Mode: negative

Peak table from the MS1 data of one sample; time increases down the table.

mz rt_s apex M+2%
186.886 141 1.1e1 -
140.894 142 2.0e1 -
270.859 143 1.9e1 -
364.706 144 3.7e1 -
452.656 144 2.3e1 -
361.697 144 2.1e1 -
239.862 144 1.4e1 -
259.823 144 1.3e1 -
256.824 145 1.7e1 -
102.930 145 1.7e1 -
418.789 145 1.3e1 -
296.782 146 2.5e1 -
492.726 146 2.2e1 -
358.723 146 2.2e1 -
394.825 146 1.8e1 -
429.790 146 1.5e1 -
300.780 148 3.9e1 -
137.005 148 3.0e1 -
505.707 148 1.1e1 -
166.884 149 2.5e1 -
294.791 149 1.3e1 -
303.776 151 3.6e1 -
148.895 151 2.1e1 -
238.861 153 2.1e1 -
578.937 153 1.6e1 -
244.849 154 2.3e1 -
247.934 155 1.9e1 -
299.779 156 2.6e1 -
496.728 157 1.4e1 -
310.771 158 3.2e1 -
452.661 158 1.6e1 -
274.789 158 1.2e1 -
166.882 159 1.9e1 -
505.599 160 1.4e1 -
184.886 160 1.4e1 -
101.964 160 1.2e1 -
357.711 161 1.8e1 -
142.895 162 1.5e1 -
246.929 163 3.0e1 -
342.841 163 2.1e1 -
